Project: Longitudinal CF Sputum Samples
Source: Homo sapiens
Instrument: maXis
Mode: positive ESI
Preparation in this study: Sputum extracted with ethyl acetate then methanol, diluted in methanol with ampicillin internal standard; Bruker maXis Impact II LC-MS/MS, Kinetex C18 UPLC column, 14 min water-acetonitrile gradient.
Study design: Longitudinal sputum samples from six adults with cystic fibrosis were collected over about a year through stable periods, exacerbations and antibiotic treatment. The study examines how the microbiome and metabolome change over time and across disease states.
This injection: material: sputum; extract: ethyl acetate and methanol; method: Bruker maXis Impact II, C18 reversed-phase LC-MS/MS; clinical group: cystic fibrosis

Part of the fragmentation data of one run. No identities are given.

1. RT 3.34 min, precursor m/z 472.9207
147.107:37 157.130:38 158.130:16 195.110:44 213.123:25 266.150:29 279.133:100 363.201:19 460.255:56 461.265:22

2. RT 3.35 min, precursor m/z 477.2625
229.151:59 252.137:18 279.131:75 280.137:18 363.199:36 383.229:21 405.246:29 432.259:33 446.248:16 474.247:100

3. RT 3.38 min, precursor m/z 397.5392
132.080:17 166.058:19 188.069:100 189.071:18 225.094:27 235.117:21 246.144:17 249.147:17 294.165:48 324.662:25

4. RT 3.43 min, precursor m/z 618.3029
159.087:41 188.068:83 294.167:71 388.691:84 415.230:60 437.222:79 595.806:100 596.306:63 615.344:90 618.297:69

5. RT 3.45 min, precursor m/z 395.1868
86.091:24 110.065:33 136.073:43 197.098:22 225.093:100 235.115:83 274.143:16 301.129:14 372.166:60 373.161:17

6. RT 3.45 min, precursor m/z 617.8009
188.067:36 294.166:51 388.690:53 415.234:51 437.219:65 437.718:32 479.759:31 614.343:100 615.344:64 617.803:65

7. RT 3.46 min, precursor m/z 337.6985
133.085:100 144.070:31 145.019:29 177.107:37 233.063:43 260.129:31 262.119:30 277.092:28 293.133:56 315.148:48

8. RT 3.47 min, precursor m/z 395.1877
110.066:48 120.077:18 136.069:19 166.059:20 167.086:15 197.101:14 208.068:16 225.095:100 235.116:92 372.160:38

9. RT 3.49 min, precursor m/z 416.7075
110.066:44 120.076:44 198.108:100 212.104:61 263.137:88 277.140:53 294.166:22 405.222:23 406.178:24 416.709:44

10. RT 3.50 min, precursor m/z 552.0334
110.066:18 129.098:39 173.123:22 187.106:100 213.083:20 215.098:23 389.215:21 466.230:30 527.256:18 549.265:18

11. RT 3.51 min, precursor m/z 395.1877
110.067:55 136.072:37 166.057:22 195.084:14 197.100:22 207.121:18 208.070:15 225.096:100 235.118:74 372.168:38

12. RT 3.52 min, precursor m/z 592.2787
110.067:24 173.088:65 225.096:83 336.152:26 424.706:88 425.203:37 506.238:31 506.743:19 507.235:19 592.277:100

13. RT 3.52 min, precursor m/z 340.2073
89.055:50 99.038:31 120.078:62 133.085:52 177.107:60 218.093:36 242.946:33 315.660:100 330.064:33 337.664:33

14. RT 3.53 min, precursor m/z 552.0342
110.068:35 129.098:21 173.088:43 187.104:100 219.152:25 257.141:31 279.135:20 381.185:28 548.756:43 549.271:29

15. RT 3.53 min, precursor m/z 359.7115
89.053:37 110.064:68 133.083:100 173.123:39 177.107:46 218.097:34 237.134:33 262.120:42 284.132:41 337.172:34

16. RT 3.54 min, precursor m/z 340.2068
89.055:44 90.058:26 109.095:29 133.082:100 144.073:27 172.059:36 207.085:27 224.936:25 337.672:60 338.668:51

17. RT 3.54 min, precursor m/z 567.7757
182.076:10 240.094:9 258.108:11 279.133:100 280.144:12 337.148:7 374.209:13 442.215:10 469.245:10 504.242:10

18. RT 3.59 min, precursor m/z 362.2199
89.052:44 133.077:61 143.112:38 177.110:76 253.974:45 271.997:33 273.782:34 336.164:38 359.187:64 359.680:100

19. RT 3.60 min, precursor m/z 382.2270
87.040:25 89.055:58 120.075:36 133.083:100 174.060:24 177.106:56 187.099:25 240.100:26 268.178:24 316.194:29

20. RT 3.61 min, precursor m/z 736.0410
133.084:55 159.074:23 176.099:31 187.104:30 219.114:17 319.226:15 582.251:17 623.803:33 624.304:27 723.434:100

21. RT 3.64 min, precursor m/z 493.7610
110.067:51 116.067:33 136.072:51 208.068:44 225.095:100 235.121:30 337.159:33 372.166:38 480.780:27 493.757:32

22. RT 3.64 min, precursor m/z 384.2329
120.076:41 133.082:60 177.110:36 183.142:41 187.103:100 286.173:38 316.187:45 316.689:35 381.185:38 381.697:79

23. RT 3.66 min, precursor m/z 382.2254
89.055:30 120.075:30 127.084:33 133.082:66 142.082:25 169.093:31 177.106:36 187.105:100 249.115:45 316.192:32

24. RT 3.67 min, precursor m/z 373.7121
106.046:13 142.083:26 183.145:96 185.160:10 187.105:74 188.107:11 211.141:100 212.147:11 310.208:18 312.156:19

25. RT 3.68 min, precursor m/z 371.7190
142.081:14 183.147:85 184.150:14 187.105:49 188.105:8 211.141:100 212.143:14 215.099:11 310.210:23 312.154:30

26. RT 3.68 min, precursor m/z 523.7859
116.065:60 120.076:100 121.080:36 143.114:60 171.109:46 195.110:52 226.115:37 318.177:42 438.232:67 517.272:59

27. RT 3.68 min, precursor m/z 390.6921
133.081:29 281.138:39 324.174:100 324.675:37 325.175:23 333.182:99 347.176:35 381.687:28 383.194:32 390.691:68

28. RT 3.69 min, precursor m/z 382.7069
133.082:30 170.075:19 183.146:46 187.105:100 211.141:34 227.168:15 322.176:15 325.191:17 350.201:20 367.214:21

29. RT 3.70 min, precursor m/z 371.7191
106.045:11 142.083:15 183.146:96 184.150:10 187.105:68 211.142:100 212.145:9 215.098:14 310.210:19 312.154:29

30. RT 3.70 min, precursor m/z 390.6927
187.103:20 276.168:18 281.137:31 324.174:100 324.672:26 333.179:71 338.172:20 347.177:27 383.195:26 390.691:87

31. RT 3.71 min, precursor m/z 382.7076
142.081:22 183.146:30 187.105:100 188.107:13 211.139:18 215.095:14 304.196:12 316.190:34 316.680:12 350.206:13

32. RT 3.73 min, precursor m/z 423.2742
89.054:23 133.081:100 134.086:30 177.111:83 188.066:68 205.099:29 240.091:21 240.117:25 283.168:27 413.130:26

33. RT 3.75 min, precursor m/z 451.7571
173.125:100 185.096:8 201.119:15 237.131:7 254.159:21 351.698:23 373.226:7 401.230:12 449.233:7 450.243:25

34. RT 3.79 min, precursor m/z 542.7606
110.068:12 136.069:15 156.071:12 208.071:12 225.096:19 384.172:17 421.208:13 494.233:65 494.732:25 542.763:100

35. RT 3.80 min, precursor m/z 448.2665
89.053:23 133.082:100 146.095:16 177.109:92 210.115:13 254.158:12 283.176:26 284.139:12 327.196:15 428.890:15

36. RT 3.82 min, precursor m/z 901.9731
474.237:17 560.235:6 712.929:5 796.390:6 815.429:5 815.952:6 834.443:6 857.985:5 887.760:7 901.970:100

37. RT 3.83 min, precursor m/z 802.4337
156.079:11 169.130:10 229.153:100 230.154:20 233.139:10 279.135:77 491.885:10 608.869:15 663.376:12 696.599:13

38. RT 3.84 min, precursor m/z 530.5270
110.066:90 120.076:24 136.071:29 225.095:78 235.115:33 263.137:100 266.123:24 277.115:24 424.703:31 501.207:27

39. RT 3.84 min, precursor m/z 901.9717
474.237:9 475.257:6 614.896:5 696.076:5 702.389:5 766.806:5 785.426:5 797.406:8 854.872:5 901.971:100

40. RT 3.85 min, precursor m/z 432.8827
86.093:16 110.066:65 143.113:16 155.088:17 195.085:24 225.093:72 235.117:100 301.122:18 372.168:29 424.698:23

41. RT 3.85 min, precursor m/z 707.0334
136.073:14 197.098:15 225.096:19 263.138:17 424.702:22 506.231:13 554.815:18 614.289:14 620.001:12 707.027:100

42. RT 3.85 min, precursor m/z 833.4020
116.066:20 229.151:100 230.159:14 355.167:14 583.310:23 584.308:20 779.440:10 780.432:9 795.444:12 833.398:19

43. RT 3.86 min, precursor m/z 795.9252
229.151:47 263.138:43 323.168:9 474.239:8 579.264:6 585.302:36 586.301:10 664.863:13 689.981:7 795.920:100

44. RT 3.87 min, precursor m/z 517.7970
120.077:52 129.099:21 173.126:100 174.126:15 177.097:14 201.085:59 201.120:47 219.095:20 228.168:21 361.222:16

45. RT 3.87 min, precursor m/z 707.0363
225.092:12 263.135:28 264.140:13 424.701:18 506.752:12 554.313:12 554.820:12 614.287:10 705.355:13 707.032:100

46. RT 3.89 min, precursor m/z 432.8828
110.067:37 136.072:39 166.059:37 208.070:37 225.096:100 235.115:24 301.132:23 372.171:31 424.705:46 425.205:29

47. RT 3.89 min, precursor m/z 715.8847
173.125:28 201.085:17 219.097:18 347.160:21 601.342:20 606.826:16 615.831:26 671.351:17 671.857:30 715.887:100

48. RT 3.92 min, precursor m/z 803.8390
116.064:8 229.152:100 230.154:24 239.084:7 279.130:20 674.260:7 699.242:13 720.391:9 787.375:7 798.307:21

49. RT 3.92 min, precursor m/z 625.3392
120.078:11 129.098:16 181.110:17 342.180:11 439.242:11 499.255:15 557.196:12 614.337:18 622.030:100 623.029:35

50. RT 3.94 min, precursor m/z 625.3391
86.091:11 318.151:5 386.723:10 389.204:5 504.896:5 511.948:5 516.261:6 536.032:6 622.029:100 623.029:27

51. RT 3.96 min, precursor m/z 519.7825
86.092:32 132.098:58 207.121:24 215.135:55 216.141:23 235.117:100 243.129:23 398.182:26 459.230:47 477.242:24

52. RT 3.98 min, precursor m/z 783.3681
183.145:49 211.139:24 318.179:27 369.142:62 415.228:90 416.238:21 466.194:100 524.303:17 551.276:17 579.273:27

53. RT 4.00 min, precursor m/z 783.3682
136.071:25 183.147:69 211.141:58 341.146:23 369.137:100 370.143:22 415.235:52 416.235:29 466.191:47 551.284:30

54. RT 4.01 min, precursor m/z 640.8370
263.139:100 287.123:8 346.923:8 423.211:8 454.263:8 547.274:8 568.087:10 572.641:8 585.300:30 631.774:10

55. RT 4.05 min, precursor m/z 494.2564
90.048:29 110.066:65 155.077:56 207.122:30 225.097:100 235.118:37 240.165:30 372.164:37 410.710:29 424.703:87

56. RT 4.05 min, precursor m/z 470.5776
86.092:22 110.068:27 132.096:25 155.077:28 197.097:39 225.094:100 372.169:16 410.706:28 424.704:70 425.208:28

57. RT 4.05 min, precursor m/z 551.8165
132.097:14 173.125:100 174.127:12 201.122:22 219.133:87 386.209:15 451.754:50 452.261:13 452.764:12 551.818:13

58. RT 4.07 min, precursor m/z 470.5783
110.067:58 132.097:64 155.079:25 225.097:100 235.116:42 240.168:23 372.166:39 410.709:27 424.708:47 425.204:34

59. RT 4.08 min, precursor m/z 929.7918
226.127:11 279.133:100 280.134:20 504.247:33 505.243:22 660.357:14 680.823:11 778.375:11 778.888:26 929.793:28

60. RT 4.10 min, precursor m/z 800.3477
229.153:100 230.155:17 245.075:12 455.177:14 574.235:20 575.236:6 699.247:18 715.352:6 788.342:8 798.311:24

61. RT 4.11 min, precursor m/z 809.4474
147.069:10 229.150:100 230.152:14 234.103:12 279.127:11 531.267:9 572.305:17 648.152:9 699.250:10 798.305:12

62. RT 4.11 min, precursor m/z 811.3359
229.152:100 234.109:35 430.226:11 574.230:17 627.674:12 640.366:11 699.263:15 800.340:12 803.784:14 809.789:11

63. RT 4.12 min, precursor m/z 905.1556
234.107:100 430.226:37 431.241:14 615.345:24 665.367:36 665.862:27 692.868:20 693.363:19 701.337:42 905.158:37

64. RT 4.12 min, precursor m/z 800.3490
229.153:100 230.155:13 537.302:11 574.228:12 575.237:18 681.237:14 699.255:18 700.252:12 741.885:14 798.328:18

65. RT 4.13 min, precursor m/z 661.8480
136.072:14 155.078:17 268.164:23 285.129:13 399.259:68 400.264:14 462.724:15 499.738:15 596.309:12 661.851:100

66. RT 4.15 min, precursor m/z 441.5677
110.066:100 132.097:32 136.071:33 155.078:35 257.136:39 285.134:26 367.695:25 381.196:27 396.163:29 414.171:18

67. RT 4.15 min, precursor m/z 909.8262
147.074:34 234.106:100 430.225:65 665.366:52 665.866:29 699.376:43 715.364:26 840.454:24 843.461:24 909.819:34

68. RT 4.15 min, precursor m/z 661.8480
235.118:19 285.132:18 381.185:32 399.260:39 414.174:18 462.724:44 562.326:30 596.802:19 653.355:18 661.841:100

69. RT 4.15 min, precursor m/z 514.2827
173.122:50 175.116:57 201.125:52 203.103:44 259.150:39 302.160:92 312.148:100 401.241:36 431.176:34 506.282:39

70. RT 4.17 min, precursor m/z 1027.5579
400.139:12 408.228:10 421.211:11 633.986:10 659.090:11 702.851:10 973.459:11 1013.119:14 1018.565:9 1027.552:100

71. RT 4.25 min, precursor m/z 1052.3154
279.131:100 280.137:30 710.034:12 835.441:14 836.437:15 1016.030:16 1016.545:15 1048.310:10 1048.567:14 1049.540:14

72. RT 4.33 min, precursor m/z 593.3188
86.094:23 120.077:38 132.098:34 235.115:26 249.123:48 277.116:100 278.119:25 513.781:27 514.278:26 593.314:23

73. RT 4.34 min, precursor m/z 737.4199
219.093:23 244.122:18 527.287:22 557.842:21 571.325:23 571.829:16 615.861:79 616.353:80 616.858:33 737.421:100

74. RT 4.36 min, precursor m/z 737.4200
145.058:14 244.124:35 527.282:17 571.338:27 606.865:14 615.853:100 616.358:73 617.371:14 692.893:24 737.417:91

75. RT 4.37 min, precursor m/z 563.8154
85.042:64 98.091:39 166.129:37 293.159:42 312.154:100 379.237:78 397.250:53 401.232:55 407.234:60 408.245:38

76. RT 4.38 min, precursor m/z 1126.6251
135.006:4 215.132:4 261.111:6 712.446:6 901.743:4 940.515:7 996.829:5 1054.134:7 1074.584:5 1126.618:100

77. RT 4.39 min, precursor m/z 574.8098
136.078:7 353.196:8 397.246:13 452.694:7 497.326:9 525.269:9 544.777:8 549.044:10 559.782:14 574.806:100

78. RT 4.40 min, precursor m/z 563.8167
173.125:72 197.122:100 254.165:60 294.140:77 302.168:69 312.163:43 351.701:52 379.245:66 397.247:43 425.239:55

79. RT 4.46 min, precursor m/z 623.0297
127.090:16 183.114:15 187.140:29 264.937:17 393.968:21 455.088:16 455.982:26 457.978:15 540.011:66 623.030:100

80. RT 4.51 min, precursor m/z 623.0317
187.140:30 270.143:21 271.106:13 331.947:13 393.964:25 477.989:28 540.005:56 541.219:13 542.575:15 623.036:100

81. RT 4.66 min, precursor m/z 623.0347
362.842:17 393.967:20 418.026:19 455.990:20 477.994:31 540.009:76 557.293:21 557.993:17 558.026:23 623.033:100

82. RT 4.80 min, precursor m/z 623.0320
351.950:18 393.973:20 415.987:23 455.989:31 475.991:29 476.026:24 477.990:44 519.173:20 539.998:67 623.032:100

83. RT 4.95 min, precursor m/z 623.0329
149.010:16 300.832:17 312.164:14 413.972:19 455.998:27 475.984:16 477.994:17 539.998:73 558.015:47 623.034:100

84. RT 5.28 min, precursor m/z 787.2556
101.092:13 133.086:14 184.067:38 336.334:12 603.532:48 604.542:23 605.546:100 606.557:36 705.142:12 722.354:11

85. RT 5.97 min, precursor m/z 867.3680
129.097:5 131.083:4 135.083:3 437.191:12 453.167:100 454.173:13 456.169:3 604.547:3 681.671:4 757.388:3

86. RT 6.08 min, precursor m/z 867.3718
137.051:3 437.189:8 453.165:100 453.285:3 453.323:3 454.171:30 455.169:12 456.161:3 603.534:4 605.538:5

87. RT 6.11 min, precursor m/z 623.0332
87.042:14 158.965:17 173.075:14 240.180:15 311.131:25 437.186:21 460.695:20 562.247:15 575.040:14 623.038:100

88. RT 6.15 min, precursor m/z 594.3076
81.071:5 125.095:6 142.933:20 174.972:12 190.109:4 311.125:100 311.277:4 312.136:12 313.124:8 329.133:11

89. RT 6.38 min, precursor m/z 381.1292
158.910:6 182.025:6 184.075:7 251.117:5 264.269:15 267.962:7 275.134:8 329.988:5 339.215:6 381.133:100

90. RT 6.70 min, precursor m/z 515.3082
104.102:35 146.980:4 290.151:4 313.276:9 362.175:3 449.197:3 459.245:100 460.260:8 478.326:8 515.301:7

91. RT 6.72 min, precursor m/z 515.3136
104.101:32 146.975:16 284.294:11 302.300:8 314.274:9 316.739:8 343.192:8 371.751:8 459.250:100 460.250:10

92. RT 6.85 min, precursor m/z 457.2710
96.077:4 120.961:5 176.990:13 241.174:3 266.287:5 290.930:3 382.993:4 399.230:4 417.238:100 457.272:4

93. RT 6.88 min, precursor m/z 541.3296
104.103:26 184.069:5 193.114:4 261.229:4 280.138:3 339.300:4 475.215:4 485.263:100 486.277:7 541.329:7

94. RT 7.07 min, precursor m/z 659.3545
96.043:7 105.072:7 127.071:9 201.001:7 319.224:20 365.140:100 366.136:17 419.217:9 481.272:8 627.979:7

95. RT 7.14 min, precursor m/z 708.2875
184.070:12 185.070:2 365.134:100 366.138:21

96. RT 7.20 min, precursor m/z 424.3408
81.064:9 85.023:100 93.065:10 101.057:9 190.960:9 193.128:9 258.072:9 264.277:12 359.251:11 424.336:74

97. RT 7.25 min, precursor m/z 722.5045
175.090:7 177.107:9 184.070:100 247.206:9 291.233:18 337.271:9 552.719:7 705.472:14 706.477:9 722.500:14

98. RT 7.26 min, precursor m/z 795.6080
157.098:5 184.070:100 185.077:11 186.069:5 603.517:5 605.549:11 606.554:45 607.554:28 608.559:5 653.557:6

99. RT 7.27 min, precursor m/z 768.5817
124.997:8 184.070:100 185.070:9 605.536:8 607.566:6 626.524:6 627.520:7 629.548:11 630.565:10 726.495:7

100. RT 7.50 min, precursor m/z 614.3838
126.051:22 138.050:96 168.062:42 186.073:26 204.084:52 264.267:100 265.278:23 366.137:38 502.497:26 520.512:63

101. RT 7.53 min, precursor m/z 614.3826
138.050:56 168.063:37 186.072:18 204.083:54 264.268:100 265.269:20 282.274:17 366.141:21 502.496:33 520.503:42

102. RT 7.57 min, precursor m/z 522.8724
184.068:15 253.142:9 260.051:25 309.199:9 339.294:11 341.301:100 354.301:15 447.284:14 503.326:10 520.393:9

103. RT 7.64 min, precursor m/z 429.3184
105.059:8 121.097:8 188.018:10 193.248:10 207.984:9 225.003:11 225.991:9 330.060:11 427.358:15 429.321:100

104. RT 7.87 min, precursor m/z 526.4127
102.087:16 115.034:8 123.113:8 133.086:11 173.015:14 255.231:24 312.290:100 313.291:8 341.301:25 526.410:21

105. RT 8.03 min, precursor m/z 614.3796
138.049:99 168.061:40 186.073:35 204.083:44 264.265:100 282.280:17 366.134:55 502.489:25 520.512:58 521.500:20

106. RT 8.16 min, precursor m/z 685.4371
104.106:3 124.996:5 138.051:4 168.065:3 184.070:100 204.086:4 223.156:3 264.275:4 553.346:3 685.436:24

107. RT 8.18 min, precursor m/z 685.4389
93.061:3 168.061:4 184.072:100 184.142:3 204.074:5 268.277:3 351.710:3 439.137:3 565.391:3 685.432:26

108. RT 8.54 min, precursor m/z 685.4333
113.054:5 184.071:36 211.033:4 265.249:4 280.200:4 404.787:5 552.338:4 609.395:4 665.453:6 685.437:100

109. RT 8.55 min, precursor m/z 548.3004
119.080:100 120.083:19 133.059:25 135.077:11 138.054:7 184.075:7 263.122:40 264.133:12 265.136:11 374.383:7

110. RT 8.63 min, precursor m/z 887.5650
184.070:47 203.176:14 283.017:62 341.305:44 363.288:13 627.532:100 628.533:50 629.547:44 630.550:10 885.543:14

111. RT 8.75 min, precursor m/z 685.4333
88.069:5 184.070:29 205.041:6 251.143:5 293.139:5 417.237:5 519.294:5 553.331:9 609.397:9 685.433:100

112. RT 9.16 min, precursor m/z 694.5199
117.091:18 137.102:11 175.132:16 176.133:9 184.070:100 244.165:11 389.252:14 407.298:8 589.962:8 692.576:14

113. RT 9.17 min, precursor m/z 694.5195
117.087:11 123.078:11 175.135:10 184.069:100 233.173:21 273.203:13 331.209:12 367.269:13 679.464:11 692.553:34

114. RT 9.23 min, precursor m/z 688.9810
115.069:9 184.070:100 185.083:9 233.171:17 281.138:9 389.248:14 600.441:9 685.431:12 686.436:35 686.504:20

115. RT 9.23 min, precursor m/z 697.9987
117.091:5 135.115:5 153.093:5 157.099:7 184.071:100 215.140:5 337.272:26 338.265:5 339.288:11 561.521:5

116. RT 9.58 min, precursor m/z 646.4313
207.132:6 234.148:14 235.154:5 241.106:5 262.138:7 280.157:10 534.305:10 586.402:12 587.417:10 646.432:100

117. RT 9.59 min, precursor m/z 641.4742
190.122:6 234.149:59 235.148:12 262.142:13 263.144:6 280.154:100 281.161:22 303.215:6 477.320:15 478.324:8

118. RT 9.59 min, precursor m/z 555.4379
163.113:5 181.119:41 197.079:6 208.129:30 209.132:10 234.108:6 236.127:100 237.132:11 252.119:6 254.138:13
